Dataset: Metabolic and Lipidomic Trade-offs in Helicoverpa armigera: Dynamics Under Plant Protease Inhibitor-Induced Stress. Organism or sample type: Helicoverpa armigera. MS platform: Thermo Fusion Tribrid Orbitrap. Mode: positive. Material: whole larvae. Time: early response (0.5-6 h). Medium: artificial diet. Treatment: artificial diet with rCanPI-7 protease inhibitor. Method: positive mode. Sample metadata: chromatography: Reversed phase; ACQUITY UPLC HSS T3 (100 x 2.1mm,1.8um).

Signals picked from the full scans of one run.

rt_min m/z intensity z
15.18 219.199 1.0e6 -
15.18 219.450 5.7e5 -
15.18 225.703 5.3e5 -
15.18 976.889 5.0e5 -
15.18 938.818 4.1e5 1
15.18 225.954 4.0e5 -
15.18 1014.883 2.8e5 -
15.18 212.695 2.0e5 -
15.18 212.947 1.5e5 -
15.18 222.416 1.3e5 -
15.21 850.739 5.6e5 1
15.21 902.735 2.9e5 -
15.24 877.870 5.5e5 -
15.24 877.726 3.6e5 -
15.26 1002.906 6.6e5 -
15.29 895.774 4.3e5 -
15.29 884.806 3.3e5 -
15.29 977.893 2.3e5 -
15.32 1003.909 7.5e5 -
15.32 896.775 6.3e5 -
15.32 969.867 4.9e5 -
15.32 921.791 3.6e5 -
15.32 949.743 3.1e5 -
15.32 941.838 2.8e5 -
15.32 1177.012 2.7e5 -
15.32 869.758 2.4e5 -
15.35 887.827 5.8e5 -
15.35 968.864 4.6e5 -
15.35 1015.883 1.2e5 -
15.38 878.759 6.7e5 -
15.41 605.551 3.9e5 1
15.41 909.848 3.6e5 -
15.41 226.207 3.3e5 -
15.41 219.703 2.8e5 2
15.41 226.210 2.5e5 -
15.41 219.706 2.3e5 -
15.41 482.406 2.2e5 -
15.41 438.379 2.0e5 -
15.41 226.457 1.6e5 -
15.41 579.536 1.6e5 -
15.41 219.954 1.5e5 -
15.41 232.711 1.2e5 -
15.44 888.829 1.9e5 -
15.44 967.855 1.7e5 -
15.44 226.461 1.4e5 -
15.44 526.432 1.4e5 -
15.44 1046.970 1.1e5 -
15.44 232.714 9.8e4 -
15.44 820.740 9.5e4 -
15.47 904.780 8.9e5 -
15.47 1179.028 2.3e5 -
15.47 925.763 1.7e5 -
15.47 232.962 6.4e4 -
15.50 878.769 9.1e5 -
15.50 961.821 6.1e5 1
15.50 1004.920 4.3e5 1
15.50 930.794 3.4e5 1
15.50 904.765 3.4e5 1
15.50 1153.012 3.0e5 1
15.50 1180.031 2.9e5 -
15.50 1088.005 2.8e5 -
15.50 978.908 2.4e5 1
15.50 951.759 2.2e5 -
15.50 1087.002 2.2e5 -
15.50 845.685 1.7e5 -
15.50 1061.992 1.7e5 -
15.50 950.749 1.2e5 -
15.50 1017.901 1.2e5 -
15.50 1030.940 1.1e5 -
15.50 1019.750 1.0e5 -
15.52 982.882 1.1e6 1
15.52 977.777 2.9e5 1
15.52 860.807 2.1e5 -
15.52 968.751 1.0e5 -
15.55 868.825 2.5e5 -
15.55 830.797 1.1e5 -
15.55 926.768 1.1e5 -
15.55 1009.896 9.6e4 -
15.55 341.305 8.4e4 -
15.58 912.838 4.3e5 1
15.58 1018.938 9.1e4 -
15.58 892.679 6.8e4 -
15.61 923.806 6.9e5 1
15.61 897.791 4.3e5 -
15.61 857.758 1.6e5 1
15.61 897.732 1.4e5 -
15.61 922.793 1.2e5 -
15.61 701.632 4.8e4 -
15.64 888.839 8.7e5 1
15.64 862.824 3.6e5 1
15.64 975.836 2.4e5 1
15.64 949.820 2.3e5 1
15.64 856.813 1.7e5 1
15.64 979.788 1.6e5 -
15.64 899.749 1.4e5 1
15.64 997.896 1.1e5 -
15.64 1101.016 1.1e5 1
15.64 1075.001 8.4e4 1
15.64 633.583 5.9e4 -
15.67 1155.027 2.6e5 1
15.67 1181.042 2.3e5 1
15.67 1005.807 2.0e5 -
15.67 1129.012 1.8e5 1
15.67 932.794 1.3e5 -
15.67 836.808 1.1e5 1
15.67 1044.929 9.9e4 -
15.67 226.711 8.7e4 -
15.71 882.841 7.0e5 1
15.71 233.214 1.3e5 -
15.71 1031.823 1.3e5 -
15.71 842.665 1.0e5 -
15.71 233.218 8.6e4 -
15.71 1160.987 8.2e4 -
15.71 233.465 7.4e4 -
15.71 401.262 6.8e4 -
15.71 900.839 5.3e4 -
15.71 658.511 5.2e4 -
15.73 932.809 3.2e5 -
15.73 937.878 9.8e4 -
15.73 1186.000 6.2e4 -
15.73 1097.964 6.1e4 -
15.73 887.796 5.4e4 -
15.73 239.969 5.0e4 -
15.76 1012.917 6.5e5 -
15.76 832.813 2.2e5 1
15.76 1089.016 1.5e5 1
15.76 996.897 1.0e5 -
15.76 1115.033 9.8e4 1
15.76 1006.810 9.3e4 -
15.76 429.373 7.6e4 -
15.76 239.719 7.6e4 -
15.76 1037.924 7.0e4 -
15.76 1071.949 6.6e4 -
15.76 239.722 5.6e4 -
15.76 294.215 5.4e4 -
15.76 995.780 5.4e4 1
15.76 752.788 5.2e4 -
15.76 239.973 4.9e4 -
15.76 628.500 4.5e4 -
15.76 759.639 4.0e4 -
15.80 1015.868 1.6e5 1
15.80 920.814 7.1e4 -
15.80 1033.958 7.0e4 -
15.80 802.670 6.7e4 -
15.80 858.696 6.0e4 -
15.80 906.931 4.7e4 -
15.83 914.855 7.0e5 1
15.83 895.854 5.7e5 1
15.83 953.796 2.3e5 1
15.83 927.780 1.9e5 1
15.83 735.761 8.4e4 1
15.83 452.395 6.9e4 -
15.83 843.669 6.0e4 -
15.83 1129.049 5.1e4 1
15.86 925.822 8.2e5 1
15.86 858.829 2.6e5 1
15.86 1183.055 1.7e5 1
15.86 979.813 1.4e5 1
15.86 967.812 9.7e4 -
15.86 893.796 8.3e4 1
15.86 850.824 7.8e4 -
15.86 884.845 7.5e4 -
15.86 1103.031 7.4e4 -
15.86 1070.945 7.3e4 -
15.86 429.388 4.2e4 -
15.89 1157.043 1.7e5 1
15.89 1003.867 1.4e5 1
15.89 1131.027 1.3e5 1
15.89 570.458 1.1e5 -
15.89 1025.927 8.0e4 -
15.89 993.828 7.3e4 -
15.89 1005.830 7.2e4 1
15.89 394.353 6.6e4 -
15.89 1161.999 5.1e4 -
15.89 511.473 4.9e4 -
15.92 921.826 9.1e4 -
15.95 916.871 4.6e5 1
15.95 890.855 4.2e5 1
15.95 864.840 1.4e5 1
15.95 468.390 7.3e4 -
15.95 895.811 6.4e4 -
15.95 934.814 6.2e4 -
15.95 820.741 4.9e4 -
15.95 408.369 4.1e4 -
15.95 1188.014 4.0e4 -
15.98 910.873 4.6e5 1
15.98 1038.945 1.8e5 1
15.98 955.812 1.7e5 1
15.98 960.972 8.4e4 -
15.98 233.718 6.2e4 -
15.98 527.435 4.7e4 -
15.98 820.813 4.2e4 -
16.01 1015.935 3.4e5 1
16.01 934.938 1.8e5 -
16.01 1059.857 8.6e4 -
16.01 240.222 7.9e4 -
16.01 1033.838 7.7e4 1
16.01 1098.976 7.5e4 1
16.01 240.473 5.0e4 -
16.01 240.226 4.9e4 -
16.01 1124.993 4.9e4 -
16.01 1101.828 4.8e4 -
16.01 246.726 4.2e4 -
16.04 1017.883 3.9e5 1
16.04 981.827 2.7e5 1
16.04 960.839 1.9e5 1
16.04 1007.846 1.7e5 1
16.10 860.845 1.5e5 1
16.13 953.853 7.8e5 1
16.13 969.827 8.6e4 1
16.13 1133.042 5.9e4 1
16.13 1160.061 4.3e4 -
16.16 311.185 8.5e4 -
16.16 423.777 5.3e4 -
16.19 979.868 7.3e5 1
16.19 923.885 4.8e5 1
16.19 1005.884 3.2e5 1
16.19 1026.945 2.4e5 1
16.19 385.351 5.6e4 -
16.19 1186.078 4.6e4 -
16.23 338.342 5.6e5 1
16.23 897.774 2.2e5 -
16.23 880.746 1.9e5 -
16.23 428.385 1.5e5 -
16.23 846.756 1.3e5 -
16.23 593.599 9.5e4 -
16.23 892.870 8.0e4 1
16.23 995.844 6.3e4 1
16.23 1052.960 6.1e4 -
16.23 392.288 5.0e4 -
16.23 886.861 4.3e4 -
16.23 945.905 4.1e4 -
16.26 918.886 1.5e5 1
16.26 512.416 8.4e4 -
16.26 844.740 6.7e4 -
16.26 447.347 5.0e4 -
16.29 983.842 2.0e5 1
16.32 938.903 2.5e5 1
16.32 1009.857 1.5e5 1
16.35 1019.899 4.5e5 1
16.38 1040.960 6.3e5 1
16.38 1045.915 1.4e5 1
16.38 496.421 7.2e4 -
16.38 1066.977 5.6e4 1
16.41 884.712 4.4e4 -
16.45 888.875 1.2e5 1
16.48 981.883 4.4e5 1
16.48 1028.960 3.1e5 1
16.48 1007.899 2.7e5 1
16.48 952.919 7.9e4 -
16.48 1033.914 6.8e4 1
16.48 925.799 5.5e4 -
16.51 1054.975 1.5e5 1
16.54 478.844 9.1e4 -
16.54 538.800 4.7e4 -
16.57 663.454 5.5e5 1
16.57 681.485 2.0e5 1
16.57 853.727 6.7e4 1
16.57 538.539 6.6e4 -
16.57 1051.001 5.0e4 1
16.57 419.316 4.6e4 -
16.60 903.742 1.4e5 -
16.63 995.898 5.8e5 1
16.63 1195.126 6.9e4 1
16.66 1042.975 8.3e5 1
16.66 872.712 7.5e5 1
16.66 1021.914 4.5e5 1
16.66 680.481 4.2e5 -
16.66 384.347 2.7e5 -
16.66 1047.930 1.9e5 1
16.66 877.726 1.7e5 -
16.66 1011.873 8.7e4 1
16.66 901.727 6.4e4 -
16.66 927.813 6.0e4 -
16.66 1095.006 4.9e4 1
16.69 1068.991 2.2e5 1
16.69 391.284 1.6e5 -
16.69 1073.946 4.2e4 1
16.75 353.232 1.0e5 -
16.78 410.856 1.2e5 -
16.78 742.763 5.1e4 -
16.78 894.692 4.1e4 -
16.81 890.891 6.2e5 1
16.81 1004.959 4.1e5 1
16.81 1083.006 1.5e5 1
16.81 1009.915 1.1e5 1
16.81 1061.946 4.5e4 1
16.85 1030.975 2.8e5 1
16.85 1056.991 1.9e5 1
16.85 708.496 7.3e4 -
16.85 1035.930 6.2e4 1
16.85 846.696 6.0e4 1
16.85 1087.962 5.1e4 1
16.88 1097.022 1.6e5 -
16.88 606.787 4.7e4 -
16.91 665.461 7.1e4 -
16.94 1101.977 4.9e4 -
16.97 565.567 2.3e5 1
16.97 899.731 1.0e5 1
17.03 1018.975 6.5e5 1
17.03 1044.990 3.7e5 1
17.03 1023.930 1.7e5 1
17.03 750.794 1.2e5 -
17.03 616.816 8.6e4 -
17.03 684.804 8.2e4 -
17.03 480.841 6.3e4 -
17.03 254.173 4.7e4 -
17.06 1071.006 2.1e5 1
17.06 1049.946 1.1e5 1
17.06 1075.961 5.3e4 1
17.06 810.751 5.0e4 -
17.06 594.602 4.1e4 -
17.06 876.742 4.0e4 -
17.09 898.728 1.8e5 -
17.09 1098.025 1.2e5 -
17.09 548.828 7.1e4 -
17.12 406.329 3.5e5 1
17.15 537.536 1.8e5 -
17.15 709.826 4.2e4 -
17.18 1059.006 2.5e5 1
17.18 1085.022 1.8e5 1
17.18 546.832 1.2e5 -
17.18 1032.990 1.2e5 1
17.18 1089.977 5.2e4 1
17.21 1111.037 1.9e5 1
17.21 1063.962 7.6e4 1
17.21 548.504 5.1e4 -
17.21 536.803 4.4e4 -
17.21 433.256 4.2e4 -
17.24 1103.992 4.1e4 -
17.27 1099.037 1.5e5 1
17.27 1125.053 7.5e4 1
17.27 674.775 4.5e4 -
17.30 1073.022 1.2e5 -
17.30 672.778 5.0e4 -
17.33 279.093 4.4e4 -
17.36 707.492 1.5e5 -
17.36 685.436 1.2e5 1
17.36 412.853 8.3e4 -
17.36 820.779 7.2e4 -
17.39 614.819 1.4e5 -
17.39 752.791 8.5e4 -
17.39 740.765 5.9e4 -
17.39 777.814 4.2e4 -
17.39 1014.713 4.1e4 -
17.42 1074.025 1.0e5 -
17.45 413.266 1.4e5 -
17.45 1048.010 7.7e4 1
17.45 573.851 4.1e4 -
17.49 682.807 1.3e5 -
17.49 888.767 6.7e4 -
17.55 954.757 8.7e4 -
17.58 422.882 1.2e5 -
17.58 818.782 1.0e5 1
17.58 886.768 9.3e4 -
17.58 1022.744 8.1e4 -
17.58 1090.732 6.5e4 1
17.58 559.518 5.5e4 1
17.61 599.381 1.6e5 -
17.61 587.549 6.1e4 1
17.61 956.754 6.1e4 -
17.61 1158.720 6.0e4 1
17.61 1113.053 5.9e4 1
17.64 621.394 1.2e5 2
17.64 577.869 9.8e4 -
17.64 794.817 7.0e4 -
17.64 1024.741 4.9e4 -
17.67 643.407 8.1e4 2
17.67 795.816 5.9e4 -
17.67 665.420 5.9e4 2
